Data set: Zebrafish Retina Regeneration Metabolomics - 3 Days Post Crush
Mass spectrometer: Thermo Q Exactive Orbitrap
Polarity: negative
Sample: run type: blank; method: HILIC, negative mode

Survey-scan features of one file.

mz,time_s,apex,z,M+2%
219.845,67,1.2e6,-,-
162.841,71,1.8e5,-,-
140.985,72,1.9e5,-,-
162.838,75,7.4e6,-,-
115.919,76,2.7e6,-,-
112.984,80,1.3e7,-,-
115.919,80,2.8e6,-,-
162.838,86,6.7e6,-,-
115.919,86,2.9e6,-,-
221.842,86,7.3e5,-,-
112.984,88,1.4e7,-,-
219.845,89,1.0e6,-,-
162.838,93,6.8e6,-,-
140.985,94,2.4e5,-,-
115.919,95,2.8e6,-,-
160.841,98,6.8e6,-,-
162.838,98,6.7e6,-,-
115.919,100,2.7e6,-,-
112.984,102,1.4e7,-,-
162.838,107,6.8e6,-,-
112.984,108,1.4e7,-,-
219.845,108,9.8e5,-,-
91.002,111,7.8e6,-,-
115.919,111,2.8e6,-,-
160.841,116,7.1e6,-,-
140.985,117,2.6e5,-,-
91.002,120,7.9e6,-,-
162.838,122,6.7e6,-,-
110.999,127,3.7e6,-,-
162.838,129,6.6e6,-,-
91.002,133,8.9e6,-,-
112.984,134,1.3e7,-,-
160.841,143,7.4e6,-,-
91.002,144,1.0e7,-,-
91.002,147,9.7e6,-,-
138.986,147,3.0e5,-,-
121.003,148,2.1e5,-,-
91.002,149,1.0e7,-,-
162.838,151,8.9e6,-,-
110.999,151,4.7e6,-,-
131.989,152,1.7e6,1,-
181.986,152,3.7e5,-,-
185.998,152,2.4e5,-,-
91.002,153,1.1e7,-,-
153.991,153,4.2e6,-,-
90.008,153,8.0e5,-,-
231.983,153,4.1e5,-,-
215.005,153,2.2e5,-,-
118.003,153,1.6e5,-,-
160.841,155,9.9e6,-,-
162.838,155,9.6e6,-,-
110.999,155,4.7e6,-,-
147.019,156,2.1e5,-,-
136.000,156,1.8e5,-,-
147.016,157,1.8e5,-,-
158.938,157,1.6e5,-,-
123.019,158,1.6e5,-,-
80.973,159,1.5e5,-,-
293.176,160,4.5e5,-,-
197.014,161,5.1e5,-,-
235.995,161,5.0e5,-,-
176.959,163,1.6e5,-,-
160.841,164,1.3e7,-,-
329.152,164,1.6e5,-,-
162.838,165,1.3e7,-,-
91.002,166,1.1e7,-,-
174.963,166,4.0e5,-,-
91.002,169,1.1e7,-,-
112.002,169,1.8e5,-,-
154.994,169,1.7e5,-,-
160.841,171,1.5e7,-,-
91.002,173,1.2e7,-,-
164.835,173,5.3e6,-,-
110.999,178,3.8e6,-,-
164.838,179,4.7e5,-,-
162.838,181,1.8e7,-,-
160.841,182,2.0e7,-,-
172.002,183,1.8e5,-,-
173.081,189,1.5e5,-,-
160.841,190,2.3e7,-,-
252.941,190,2.0e5,-,-
162.835,193,1.6e5,-,-
162.838,197,2.4e7,-,-
204.791,197,2.5e5,-,-
206.789,197,2.2e5,-,-
194.915,198,1.6e5,-,-
204.943,202,4.9e5,-,-
160.841,205,2.6e7,-,-
162.838,206,2.5e7,-,-
91.002,206,1.2e7,-,-
160.841,209,2.7e7,-,-
91.002,213,1.2e7,-,-
230.882,213,2.3e5,-,-
160.845,213,1.7e5,-,-
91.002,214,1.2e7,-,-
164.835,215,8.2e6,-,-
219.845,215,6.8e5,-,-
184.886,215,1.5e5,-,-
160.841,216,2.8e7,-,-
131.989,216,8.6e5,-,-
220.853,216,1.9e5,-,-
91.002,218,1.2e7,-,-
198.954,219,2.2e5,-,-
164.835,220,8.0e6,-,-
189.857,224,1.4e6,-,-
219.845,226,6.8e5,-,-
219.845,230,6.9e5,-,-
160.841,231,3.1e7,-,-
84.008,231,4.6e5,-,-
91.002,234,1.2e7,-,-
164.838,234,1.3e6,-,-
92.927,234,1.1e6,-,-
152.883,234,5.4e5,-,-
166.835,234,3.8e5,-,-
208.845,234,2.7e5,-,-
330.919,234,2.3e5,1,-
270.798,234,2.0e5,-,-
150.886,235,5.7e5,-,-
94.924,236,7.5e5,-,-
154.880,238,1.7e5,-,-
91.002,239,1.2e7,-,-
140.985,239,1.1e6,-,-
84.008,240,5.2e5,-,-
210.842,240,3.9e5,-,-
162.838,241,3.0e7,-,-
167.888,241,1.7e5,-,-
154.927,241,1.5e5,-,-
166.834,244,5.5e5,-,-
268.801,244,3.0e5,-,-
266.804,244,2.2e5,-,-
212.839,244,1.9e5,-,-
84.008,245,5.6e5,-,-
165.891,245,2.6e5,-,-
129.993,247,1.7e5,-,-
91.002,249,1.2e7,-,-
84.008,249,4.9e5,-,-
168.831,249,1.9e5,1,-
160.841,252,3.4e7,-,-
162.838,252,3.1e7,-,-
219.845,253,7.1e5,-,-
105.018,254,2.6e5,-,-
226.816,254,1.9e5,-,-
168.857,254,1.8e5,-,-
110.898,256,3.4e5,-,-
166.860,256,1.9e5,-,-
108.901,257,5.0e5,-,-
173.003,258,2.3e5,-,-
91.002,259,1.2e7,-,-
140.985,259,1.1e6,-,-
159.844,259,8.2e5,-,-
160.841,260,2.9e7,-,-
128.958,260,2.5e5,-,-
132.953,260,2.0e5,-,-
284.775,260,1.8e5,-,-
130.956,261,4.8e5,-,-
127.000,261,1.7e5,-,-
160.841,264,3.4e7,-,-
162.838,264,3.2e7,-,-
164.835,264,9.8e6,-,-
91.002,268,1.3e7,-,-
128.998,268,3.2e5,-,-
223.028,268,1.6e5,-,-
162.838,269,2.8e7,-,-
91.002,271,1.2e7,-,-
286.912,272,6.0e5,-,-
130.995,272,1.8e5,-,-
225.025,272,1.5e5,-,-
288.909,273,2.4e5,-,-
96.968,273,1.6e5,-,-
164.835,278,1.1e7,-,-
162.841,278,5.5e5,-,-
160.841,280,3.8e7,-,-
161.841,280,1.5e6,1,-
162.838,281,3.7e7,-,-
91.002,281,1.3e7,-,-
164.835,281,1.1e7,-,-
158.846,281,2.5e6,-,-
166.832,281,1.2e6,-,-
174.955,281,2.9e5,-,-
93.007,281,1.5e5,-,-
160.841,282,4.0e7,-,-
134.865,284,4.8e5,-,-
257.819,285,7.8e6,-,-
255.822,285,7.8e6,-,-
259.816,285,2.5e6,-,-
219.845,285,1.4e6,-,-
221.842,285,8.5e5,-,-
319.827,285,5.1e5,1,10
253.827,285,5.0e5,-,-
256.822,285,4.7e5,1,94
261.813,285,3.4e5,-,-
232.853,285,1.8e5,-,-
153.868,285,1.7e5,-,-
223.839,285,1.7e5,-,-
267.848,285,1.6e5,-,-
260.816,285,1.6e5,-,-
315.833,286,3.4e6,1,71
116.927,286,2.5e6,-,-
215.876,286,4.5e5,-,-
297.823,286,4.4e5,-,-
333.799,286,3.4e5,1,99
299.820,286,3.4e5,-,-
169.833,286,2.9e5,-,-
265.851,286,2.2e5,-,-
313.838,286,2.0e5,-,-
357.880,286,1.6e5,-,-
102.956,287,3.6e5,-,-
213.879,290,1.2e6,-,-
170.832,290,2.2e5,-,-
214.879,290,1.9e5,-,-
325.862,290,1.7e5,-,-
229.937,290,1.6e5,-,-
262.854,290,1.5e5,-,-
231.931,291,2.9e6,1,3
187.941,291,1.0e6,1,3
167.836,291,3.7e5,-,-
232.931,291,3.5e5,1,-
142.981,291,1.6e5,-,-
169.833,292,3.1e5,-,-
208.934,294,2.7e6,-,-
210.931,294,1.0e6,-,-
167.833,294,4.8e5,-,-
209.934,294,2.8e5,1,-
115.919,295,2.4e6,-,-
163.839,296,1.6e6,-,-
165.836,297,1.6e6,-,-
84.008,297,5.1e5,-,-
116.927,298,7.2e6,-,-
115.919,298,3.3e6,-,-
91.002,302,1.2e7,1,-
116.927,302,8.5e6,-,-
385.873,302,2.2e5,1,12
142.981,302,2.1e5,-,-
134.893,303,3.8e5,-,-
342.836,303,3.1e5,-,-
91.002,304,1.2e7,1,-
116.927,306,1.0e7,-,-
115.919,306,6.2e6,-,-
177.902,309,6.0e5,-,-
275.881,309,1.9e5,-,-
215.009,311,9.0e6,-,-
335.891,311,2.6e5,1,10
183.897,311,1.6e5,-,-
216.853,312,4.6e5,-,-
389.839,312,1.5e5,-,-
115.919,313,7.4e6,-,-
392.838,313,1.7e5,-,-
189.931,313,1.7e5,-,-
146.922,314,3.2e5,1,41
92.928,314,2.2e5,-,-
391.840,314,1.7e5,-,-
245.947,314,1.6e5,-,-
112.984,316,2.9e6,-,-
273.891,316,2.2e6,-,-
149.936,316,1.3e6,-,-
90.932,316,5.4e5,-,-
274.891,316,4.6e5,1,-
174.955,316,4.2e5,-,-
223.908,316,2.6e5,-,-
91.930,316,2.5e5,-,-
275.887,317,1.8e5,-,-
91.002,318,1.3e7,-,-
173.925,319,2.7e5,-,-
99.924,319,2.5e5,-,-
142.981,319,2.4e5,-,-
235.953,322,2.1e5,-,-
196.903,324,1.5e5,-,-
116.927,326,1.6e7,-,-
99.924,326,2.7e5,-,-
351.868,326,1.9e5,-,-
112.984,328,5.2e6,-,-
193.926,329,1.3e6,-,-
192.928,329,8.1e5,-,-
118.926,329,4.4e5,-,-
174.955,329,4.1e5,-,-
194.905,331,8.6e6,-,-
195.905,331,1.2e6,-,-
255.880,331,3.3e5,-,-
99.924,331,2.7e5,-,-
257.974,331,2.1e5,-,-
118.926,334,4.5e5,-,-
194.923,334,3.3e5,-,-
99.924,336,2.7e5,-,-
116.927,337,1.6e7,-,-
115.919,337,1.6e7,-,-
236.952,337,6.3e5,-,-
350.860,338,2.7e5,-,-
116.920,339,1.9e6,-,-
218.963,340,1.3e6,-,-
142.981,340,3.4e5,-,-
174.953,340,2.3e5,-,-
275.930,340,1.7e5,-,-
112.984,341,6.8e6,-,-
260.916,341,2.5e5,-,-
237.871,342,3.0e5,-,-
196.901,342,2.1e5,-,-
239.871,342,1.6e5,-,-
115.919,343,2.0e7,-,-
116.927,343,1.9e7,1,6
144.922,343,7.0e6,1,3
116.920,343,2.4e6,1,23
117.927,343,2.1e6,1,6
272.883,343,1.7e6,-,-
132.922,343,1.6e6,-,-
114.933,343,9.9e5,-,-
113.925,343,9.5e5,-,-
145.922,343,8.0e5,1,-
75.007,343,6.4e5,-,-
117.918,343,5.7e5,-,-
261.914,343,5.1e5,-,-
240.870,343,4.9e5,-,-
192.911,343,4.5e5,-,-
273.883,343,3.6e5,-,-
98.971,343,3.6e5,-,-
99.924,343,3.5e5,-,-
142.928,343,3.5e5,-,-
238.870,343,3.1e5,-,-
234.872,343,2.4e5,-,-
133.922,343,1.8e5,-,-
242.872,343,1.7e5,-,-
236.870,343,1.6e5,-,-
115.919,344,2.1e7,-,-
215.009,344,1.2e7,-,-
137.023,344,3.5e5,-,-
146.024,344,1.6e5,-,-
91.002,345,1.3e7,-,-
329.901,345,4.6e5,1,-
135.075,345,3.0e5,-,-
328.904,345,2.9e5,-,-
343.917,345,2.2e5,-,-
112.998,345,1.7e5,-,-
87.007,346,4.4e5,-,-
184.915,346,2.6e5,-,-
396.891,346,2.3e5,-,-
342.919,346,1.6e5,-,-
112.984,347,1.4e7,-,-
397.889,347,5.1e5,1,-
411.904,347,3.4e5,-,-
99.007,347,3.1e5,-,-
410.907,347,1.9e5,-,-
131.034,347,1.7e5,-,-
112.984,350,1.8e7,1,1
248.960,350,3.4e6,1,2
316.948,350,2.4e6,1,2
180.972,350,2.0e6,1,-
384.935,350,1.3e6,1,3
452.923,350,1.0e6,1,3
127.000,350,9.9e5,1,-
330.963,350,6.9e5,1,-
520.910,350,6.1e5,1,4
466.938,350,5.2e5,1,-
398.951,350,5.1e5,1,-
262.976,350,4.9e5,1,-
588.898,350,4.0e5,1,-
128.034,350,3.8e5,-,-
534.926,350,3.7e5,1,-
602.913,350,2.6e5,1,-
194.988,350,2.1e5,-,-
112.984,351,1.7e7,1,1
129.975,352,8.0e5,-,-
84.989,352,1.5e5,-,-
394.890,353,1.5e5,-,-
91.002,354,1.3e7,-,-
146.965,354,8.3e5,-,-
101.980,354,1.6e5,-,-
116.927,356,1.3e7,-,-
236.952,356,2.6e5,-,-
119.946,356,1.7e5,-,-
272.883,357,1.9e6,-,-
350.860,357,4.0e5,1,17
273.883,357,3.9e5,-,-
142.981,357,2.6e5,-,-
91.002,358,1.3e7,-,-
116.927,358,1.3e7,-,-
218.963,358,1.5e6,-,-
278.930,358,4.6e5,-,-
351.868,359,2.8e5,1,16
300.912,359,2.6e5,-,-
333.858,359,1.7e5,1,15
196.902,359,1.5e5,-,-
299.919,360,2.2e5,1,-
234.921,360,2.2e5,-,-
172.957,361,4.5e6,-,-
370.869,362,2.0e5,-,-
335.952,362,1.6e5,-,-
173.957,363,4.7e5,-,-
292.891,363,2.7e5,-,-
245.947,363,2.6e5,-,-
116.927,364,1.1e7,1,-
232.924,364,2.1e6,-,-
210.931,364,8.6e5,-,-
310.902,364,8.3e5,-,-
154.946,364,3.1e5,-,-
311.902,364,1.9e5,1,13
215.009,365,6.1e6,-,-
286.912,365,7.3e5,-,-
92.006,365,3.3e5,-,-
288.909,366,3.1e5,-,-
296.941,366,1.7e5,-,-
219.962,366,1.6e5,-,-
